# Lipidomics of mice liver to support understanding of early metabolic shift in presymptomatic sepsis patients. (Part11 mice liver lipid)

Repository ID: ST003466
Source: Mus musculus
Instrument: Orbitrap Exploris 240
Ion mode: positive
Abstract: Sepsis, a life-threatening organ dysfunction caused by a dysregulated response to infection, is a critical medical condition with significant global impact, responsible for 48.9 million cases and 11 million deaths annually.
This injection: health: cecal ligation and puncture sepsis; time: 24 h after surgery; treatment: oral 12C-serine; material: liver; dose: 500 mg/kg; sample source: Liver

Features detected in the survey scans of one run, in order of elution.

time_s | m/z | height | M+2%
799 | 962.716 | 4.2e5 | -
799 | 965.711 | 4.1e5 | -
799 | 795.429 | 4.0e5 | -
799 | 780.908 | 3.9e5 | -
799 | 951.110 | 3.9e5 | -
799 | 938.897 | 3.8e5 | -
799 | 806.711 | 3.8e5 | -
799 | 879.647 | 3.7e5 | -
799 | 786.704 | 3.6e5 | -
799 | 821.228 | 3.6e5 | -
799 | 368.425 | 3.4e5 | -
799 | 756.227 | 3.2e5 | -
799 | 764.569 | 8.9e5 | -
799 | 808.596 | 8.4e5 | -
799 | 801.216 | 7.4e5 | -
799 | 746.553 | 7.1e5 | -
799 | 717.541 | 7.0e5 | -
799 | 950.703 | 6.2e5 | -
799 | 788.460 | 5.7e5 | -
799 | 767.677 | 5.3e5 | -
799 | 712.587 | 5.1e5 | -
799 | 814.101 | 5.0e5 | -
799 | 800.255 | 4.9e5 | -
799 | 764.454 | 4.6e5 | -
799 | 784.580 | 4.6e5 | -
799 | 1184.125 | 4.4e5 | -
799 | 759.448 | 4.2e5 | -
799 | 817.935 | 4.0e5 | -
799 | 761.225 | 3.9e5 | -
799 | 797.031 | 3.9e5 | -
799 | 795.031 | 3.8e5 | -
799 | 777.690 | 3.7e5 | -
799 | 766.007 | 3.6e5 | -
799 | 805.036 | 3.2e5 | -
799 | 813.851 | 3.0e5 | -
799 | 846.747 | 3.0e5 | -
799 | 751.334 | 2.7e5 | -
800 | 811.601 | 7.8e5 | -
800 | 792.138 | 7.0e5 | -
800 | 779.019 | 6.4e5 | -
800 | 819.606 | 6.3e5 | -
800 | 774.072 | 5.9e5 | -
800 | 782.242 | 5.8e5 | -
800 | 787.134 | 5.5e5 | -
800 | 605.585 | 5.3e5 | -
800 | 814.487 | 5.2e5 | -
800 | 779.129 | 4.9e5 | -
800 | 797.714 | 4.6e5 | -
800 | 795.475 | 4.6e5 | -
800 | 803.260 | 4.5e5 | -
800 | 1198.635 | 4.2e5 | -
800 | 848.514 | 4.2e5 | -
800 | 796.809 | 4.1e5 | -
800 | 792.028 | 4.1e5 | -
800 | 824.277 | 3.9e5 | -
800 | 812.224 | 3.8e5 | -
800 | 810.223 | 3.6e5 | -
800 | 813.154 | 3.4e5 | -
800 | 852.251 | 3.3e5 | -
800 | 812.931 | 3.3e5 | -
800 | 864.640 | 3.2e5 | -
800 | 852.126 | 3.2e5 | -
800 | 793.474 | 3.2e5 | -
801 | 610.540 | 1.4e6 | -
801 | 775.573 | 7.4e5 | -
801 | 796.920 | 6.9e5 | -
801 | 787.027 | 6.2e5 | -
801 | 626.514 | 5.6e5 | -
801 | 691.528 | 5.6e5 | -
801 | 686.573 | 5.2e5 | -
801 | 819.488 | 4.8e5 | -
801 | 775.687 | 4.6e5 | -
801 | 835.616 | 4.4e5 | -
801 | 762.671 | 4.4e5 | -
801 | 1198.385 | 4.2e5 | -
801 | 770.790 | 4.0e5 | -
801 | 824.860 | 3.8e5 | -
801 | 844.873 | 3.6e5 | -
801 | 707.498 | 3.5e5 | -
801 | 1183.876 | 3.4e5 | -
801 | 805.265 | 3.3e5 | -
801 | 909.240 | 2.8e5 | -
801 | 568.567 | 1.2e6 | -
801 | 565.567 | 9.3e5 | -
801 | 638.656 | 7.7e5 | -
801 | 985.731 | 5.1e5 | -
801 | 962.516 | 4.2e5 | -
801 | 973.923 | 4.2e5 | -
801 | 754.558 | 3.8e5 | -
801 | 816.269 | 3.6e5 | -
801 | 906.667 | 3.3e5 | -
801 | 725.540 | 3.3e5 | -
801 | 598.541 | 3.2e5 | -
801 | 962.316 | 3.2e5 | -
801 | 973.721 | 3.1e5 | -
801 | 815.595 | 3.1e5 | -
802 | 603.496 | 6.1e5 | -
802 | 974.126 | 5.8e5 | -
802 | 590.549 | 5.5e5 | -
802 | 985.532 | 4.0e5 | -
